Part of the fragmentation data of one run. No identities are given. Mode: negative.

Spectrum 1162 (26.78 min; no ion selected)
n	MZ	Intensity
1	716.6000	77
2	759.3000	77
3	775.7000	77
4	779.5000	77
5	780.7000	80
6	789.4000	77
7	799.5000	77
8	805.8000	77
9	808.4000	77
10	818.4000	77
11	824.9000	77
12	828.7000	77
13	836.0000	77
14	844.2000	100
15	844.8000	77
16	852.3000	77
17	884.0000	77
18	885.1000	77
19	911.5000	77
20	916.8000	77

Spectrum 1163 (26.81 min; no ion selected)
n	MZ	Intensity
1	705.0000	100
2	711.4000	99
3	737.7000	100
4	738.7000	99
5	748.8000	100
6	755.1000	99
7	764.1000	100
8	767.9000	100
9	780.5000	99
10	788.0000	99
11	796.9000	100
12	803.3000	99
13	813.3000	99
14	817.1000	99
15	846.1000	100
16	862.6000	100
17	870.1000	99
18	882.8000	99
19	895.5000	99
20	905.5000	100

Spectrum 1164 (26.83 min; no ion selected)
n	MZ	Intensity
1	723.9000	89
2	732.8000	89
3	753.1000	89
4	769.4000	89
5	772.0000	89
6	785.8000	89
7	789.5000	89
8	818.3000	89
9	835.8000	89
10	841.0000	89
11	842.1000	89
12	852.0000	97
13	858.5000	89
14	873.9000	89
15	874.9000	89
16	877.4000	89
17	887.7000	89
18	890.3000	90
19	900.3000	89
20	907.8000	100

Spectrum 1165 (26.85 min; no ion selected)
n	MZ	Intensity
1	701.8000	69
2	707.9000	69
3	711.7000	69
4	714.3000	69
5	724.4000	69
6	734.4000	69
7	740.5000	69
8	768.2000	69
9	770.9000	69
10	789.8000	69
11	799.9000	69
12	817.4000	69
13	832.7000	69
14	842.7000	69
15	849.1000	69
16	860.1000	69
17	868.4000	73
18	872.8000	69
19	875.1000	100
20	901.8000	69

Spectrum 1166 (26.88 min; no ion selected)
n	MZ	Intensity
1	703.3000	64
2	709.4000	64
3	719.9000	64
4	729.6000	64
5	753.3000	64
6	756.0000	64
7	776.1000	64
8	788.8000	64
9	792.4000	65
10	821.2000	64
11	828.0000	100
12	857.9000	64
13	860.5000	65
14	864.2000	64
15	880.5000	64
16	890.7000	64
17	894.4000	64
18	903.3000	64
19	907.1000	64
20	913.4000	64

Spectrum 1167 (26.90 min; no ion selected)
n	MZ	Intensity
1	701.2000	99
2	711.1000	99
3	717.4000	99
4	721.4000	99
5	733.8000	99
6	737.7000	99
7	741.3000	99
8	760.3000	100
9	771.2000	100
10	786.6000	100
11	787.7000	99
12	790.4000	100
13	796.6000	100
14	803.0000	100
15	826.7000	99
16	845.6000	100
17	888.4000	99
18	902.2000	99
19	912.3000	99
20	914.8000	100

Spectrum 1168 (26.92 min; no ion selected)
n	MZ	Intensity
1	702.5000	99
2	708.9000	99
3	710.0000	99
4	726.4000	99
5	739.0000	99
6	745.3000	100
7	751.7000	99
8	761.7000	100
9	771.7000	99
10	778.0000	99
11	791.9000	99
12	820.9000	99
13	837.3000	99
14	861.2000	100
15	863.8000	99
16	873.9000	99
17	880.1000	99
18	886.6000	99
19	897.6000	99
20	912.8000	99

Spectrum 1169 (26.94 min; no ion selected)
n	MZ	Intensity
1	700.7000	87
2	710.7000	87
3	724.7000	100
4	727.0000	87
5	737.0000	87
6	743.3000	87
7	744.4000	87
8	760.8000	87
9	763.4000	87
10	769.6000	87
11	823.6000	87
12	829.8000	87
13	842.7000	87
14	848.8000	87
15	855.2000	87
16	859.0000	87
17	891.5000	87
18	908.0000	87
19	911.7000	87
20	914.3000	87

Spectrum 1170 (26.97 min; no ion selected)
n	MZ	Intensity
1	702.3000	100
2	708.8000	100
3	725.1000	100
4	735.0000	100
5	742.6000	99
6	745.2000	99
7	751.6000	100
8	755.3000	99
9	756.7000	99
10	775.5000	100
11	814.2000	99
12	820.6000	100
13	824.5000	100
14	827.0000	99
15	836.9000	100
16	840.8000	99
17	844.4000	99
18	853.4000	99
19	879.6000	99
20	913.5000	99

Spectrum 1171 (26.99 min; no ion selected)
n	MZ	Intensity
1	726.6000	95
2	740.5000	94
3	743.1000	94
4	754.2000	94
5	756.9000	94
6	770.6000	94
7	776.9000	94
8	779.5000	94
9	783.3000	94
10	785.9000	95
11	786.9000	94
12	789.6000	94
13	812.2000	94
14	821.2000	100
15	842.4000	94
16	845.0000	94
17	846.0000	94
18	871.3000	94
19	875.1000	94
20	888.6000	94

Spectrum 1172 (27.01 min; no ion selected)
n	MZ	Intensity
1	702.1000	99
2	718.3000	99
3	725.9000	99
4	777.5000	99
5	791.4000	99
6	810.3000	99
7	820.3000	99
8	830.2000	99
9	840.5000	100
10	846.5000	99
11	863.0000	99
12	864.0000	100
13	872.9000	99
14	876.8000	99
15	889.4000	100
16	893.1000	99
17	895.7000	100
18	905.6000	99
19	913.1000	100
20	915.7000	99

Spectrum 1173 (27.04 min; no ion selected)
n	MZ	Intensity
1	704.3000	94
2	707.9000	95
3	723.2000	95
4	724.3000	95
5	733.2000	95
6	737.0000	95
7	739.5000	95
8	743.2000	95
9	749.5000	95
10	759.4000	94
11	765.9000	95
12	779.5000	94
13	802.1000	95
14	825.9000	95
15	861.2000	95
16	871.2000	95
17	877.5000	95
18	878.6000	95
19	887.5000	95
20	910.6000	100

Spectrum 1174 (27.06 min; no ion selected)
n	MZ	Intensity
1	711.6000	86
2	715.5000	86
3	721.6000	86
4	731.8000	86
5	765.3000	86
6	768.0000	86
7	771.6000	86
8	774.1000	86
9	790.6000	86
10	798.1000	100
11	840.6000	87
12	841.9000	86
13	849.6000	86
14	857.0000	86
15	859.4000	86
16	885.8000	86
17	889.6000	86
18	902.1000	86
19	908.6000	86
20	912.1000	86

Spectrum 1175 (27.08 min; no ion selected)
n	MZ	Intensity
1	701.1000	100
2	716.4000	99
3	726.4000	99
4	742.6000	99
5	743.6000	100
6	750.1000	100
7	752.5000	100
8	768.9000	99
9	770.0000	99
10	786.3000	99
11	788.9000	100
12	795.3000	99
13	799.1000	100
14	811.7000	99
15	822.6000	99
16	864.3000	100
17	868.2000	100
18	870.7000	100
19	888.0000	99
20	891.8000	99

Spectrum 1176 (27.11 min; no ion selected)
n	MZ	Intensity
1	711.1000	99
2	737.5000	99
3	745.0000	99
4	751.2000	99
5	753.9000	99
6	757.5000	99
7	773.8000	99
8	777.6000	100
9	780.3000	99
10	800.1000	99
11	807.7000	99
12	810.4000	99
13	826.4000	99
14	832.8000	99
15	842.8000	100
16	866.6000	100
17	869.1000	100
18	895.4000	100
19	899.2000	99
20	915.6000	99

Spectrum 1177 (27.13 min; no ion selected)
n	MZ	Intensity
1	703.0000	95
2	721.1000	95
3	735.8000	95
4	739.6000	95
5	743.2000	95
6	762.1000	95
7	772.0000	95
8	835.3000	100
9	848.6000	95
10	861.4000	95
11	863.9000	95
12	864.9000	95
13	873.8000	95
14	877.7000	95
15	880.2000	95
16	883.9000	95
17	890.2000	95
18	897.6000	95
19	900.1000	95
20	917.6000	95

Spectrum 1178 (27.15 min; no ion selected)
n	MZ	Intensity
1	707.9000	78
2	711.7000	79
3	718.1000	78
4	724.3000	78
5	740.5000	79
6	766.8000	78
7	776.8000	78
8	786.8000	78
9	807.0000	78
10	813.0000	78
11	819.4000	78
12	830.4000	78
13	832.5000	100
14	833.2000	78
15	845.7000	78
16	846.8000	78
17	862.1000	78
18	871.9000	78
19	875.9000	78
20	892.3000	78

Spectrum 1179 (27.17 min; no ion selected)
n	MZ	Intensity
1	702.6000	96
2	703.7000	97
3	722.6000	96
4	729.0000	97
5	732.8000	98
6	736.4000	96
7	738.9000	97
8	755.3000	96
9	758.0000	100
10	771.6000	96
11	789.1000	97
12	798.0000	96
13	801.8000	97
14	807.9000	96
15	864.4000	96
16	867.0000	96
17	874.4000	97
18	876.9000	97
19	883.4000	96
20	894.4000	96

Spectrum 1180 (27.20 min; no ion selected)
n	MZ	Intensity
1	707.4000	100
2	717.3000	99
3	733.7000	100
4	763.9000	100
5	786.4000	100
6	796.7000	99
7	802.7000	100
8	812.7000	100
9	819.0000	99
10	829.0000	100
11	832.9000	99
12	835.5000	99
13	836.5000	99
14	839.0000	100
15	872.7000	99
16	881.7000	99
17	882.8000	100
18	885.4000	99
19	901.8000	99
20	918.0000	99

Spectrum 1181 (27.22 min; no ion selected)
n	MZ	Intensity
1	715.7000	99
2	723.0000	99
3	729.6000	99
4	733.0000	99
5	739.3000	99
6	742.0000	99
7	745.6000	99
8	758.4000	100
9	764.7000	100
10	765.7000	99
11	798.5000	99
12	801.0000	99
13	802.1000	99
14	843.6000	99
15	851.3000	99
16	886.3000	99
17	896.3000	99
18	897.4000	99
19	902.8000	99
20	916.6000	100

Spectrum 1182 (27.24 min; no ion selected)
n	MZ	Intensity
1	704.4000	89
2	708.1000	88
3	717.0000	88
4	720.8000	87
5	726.9000	87
6	733.3000	88
7	743.2000	87
8	744.9000	90
9	753.3000	100
10	763.2000	87
11	795.8000	88
12	813.2000	88
13	825.9000	87
14	829.6000	88
15	841.9000	87
16	848.3000	88
17	849.5000	88
18	862.2000	87
19	881.0000	87
20	898.4000	87

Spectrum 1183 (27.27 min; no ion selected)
n	MZ	Intensity
1	731.8000	57
2	735.6000	57
3	755.6000	57
4	775.6000	57
5	796.0000	100
6	800.8000	57
7	804.5000	57
8	807.2000	57
9	808.2000	57
10	821.0000	57
11	827.0000	57
12	833.5000	57
13	844.5000	57
14	853.2000	57
15	859.7000	57
16	869.7000	57
17	873.6000	57
18	887.2000	57
19	893.5000	57
20	913.5000	57

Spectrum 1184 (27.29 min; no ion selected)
n	MZ	Intensity
1	714.0000	83
2	717.5000	83
3	721.2000	83
4	729.1000	83
5	737.5000	84
6	759.2000	100
7	762.8000	84
8	763.9000	83
9	772.7000	83
10	789.1000	84
11	805.5000	84
12	822.9000	83
13	835.6000	83
14	838.2000	83
15	848.1000	84
16	852.0000	83
17	884.5000	84
18	888.6000	84
19	904.6000	84
20	907.2000	83

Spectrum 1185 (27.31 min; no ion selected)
n	MZ	Intensity
1	712.1000	99
2	715.7000	98
3	734.6000	99
4	748.2000	98
5	751.0000	99
6	764.9000	98
7	820.1000	98
8	830.0000	98
9	833.9000	99
10	836.3000	98
11	837.5000	99
12	840.1000	99
13	850.3000	98
14	853.8000	99
15	866.6000	100
16	872.8000	99
17	879.2000	98
18	880.1000	98
19	905.4000	98
20	915.4000	98

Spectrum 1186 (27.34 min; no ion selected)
n	MZ	Intensity
1	706.6000	99
2	712.9000	99
3	730.4000	99
4	765.6000	99
5	779.4000	99
6	783.0000	99
7	785.5000	99
8	793.0000	99
9	828.3000	100
10	834.7000	100
11	844.6000	99
12	852.0000	100
13	858.3000	99
14	860.9000	99
15	864.8000	99
16	868.5000	99
17	887.2000	100
18	897.2000	99
19	913.7000	99
20	914.8000	99

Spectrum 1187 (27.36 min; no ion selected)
n	MZ	Intensity
1	702.0000	99
2	704.7000	99
3	724.7000	99
4	728.4000	99
5	732.1000	99
6	741.0000	99
7	747.3000	99
8	748.5000	99
9	761.2000	100
10	773.8000	99
11	790.2000	99
12	800.0000	100
13	830.2000	99
14	832.8000	99
15	850.4000	100
16	863.1000	99
17	866.7000	100
18	879.5000	100
19	885.6000	99
20	892.1000	99

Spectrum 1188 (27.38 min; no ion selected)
n	MZ	Intensity
1	703.0000	52
2	705.5000	100
3	710.4000	52
4	719.2000	52
5	723.1000	53
6	729.2000	53
7	739.3000	53
8	765.6000	52
9	778.3000	52
10	792.2000	53
11	844.8000	53
12	848.5000	53
13	850.9000	53
14	861.1000	52
15	883.6000	53
16	884.7000	53
17	891.1000	52
18	897.5000	52
19	899.9000	52
20	901.0000	52

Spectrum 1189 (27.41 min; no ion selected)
n	MZ	Intensity
1	701.1000	98
2	705.0000	98
3	707.5000	98
4	715.7000	100
5	717.5000	98
6	759.0000	98
7	770.3000	98
8	776.6000	98
9	786.5000	98
10	812.9000	99
11	839.2000	99
12	845.7000	98
13	846.7000	98
14	859.4000	98
15	863.1000	98
16	875.9000	98
17	878.4000	98
18	883.1000	98
19	888.5000	98
20	904.8000	98

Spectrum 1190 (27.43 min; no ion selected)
n	MZ	Intensity
1	735.6000	99
2	751.9000	99
3	759.5000	99
4	768.4000	99
5	772.2000	99
6	778.4000	99
7	782.1000	99
8	784.8000	99
9	794.7000	100
10	824.9000	99
11	827.4000	99
12	831.1000	99
13	837.4000	99
14	841.2000	99
15	853.8000	99
16	857.6000	99
17	861.3000	99
18	880.1000	99
19	912.9000	99
20	914.0000	99

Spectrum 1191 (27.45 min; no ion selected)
n	MZ	Intensity
1	721.1000	61
2	737.5000	61
3	750.1000	60
4	753.9000	61
5	757.6000	60
6	760.4000	100
7	761.2000	60
8	764.5000	74
9	770.3000	61
10	776.5000	61
11	794.0000	60
12	809.3000	60
13	825.6000	61
14	836.7000	61
15	843.1000	60
16	845.6000	61
17	855.8000	61
18	862.0000	60
19	872.0000	61
20	894.6000	60

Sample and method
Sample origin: Homo sapiens
Preparation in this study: Folch lipid extraction of cell pellets with EquiSPLASH and ceramide internal standards; LC-MS/MS on Agilent 6490 QQQ with precursor and neutral loss scans (MS+, MS-, NL87, NL141, P184, P241-P369, P264).
Study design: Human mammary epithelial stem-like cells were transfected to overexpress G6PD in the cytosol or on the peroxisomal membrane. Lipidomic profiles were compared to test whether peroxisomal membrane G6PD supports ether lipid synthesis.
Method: NL87 scan
Material: mammary epithelial stem-like cells
Strain: hMEC FL2
Title: Glucose-6-phosphate-dehydrogenase on old peroxisomes maintains self-renewal of epithelial stem cells after asymmetric cell division
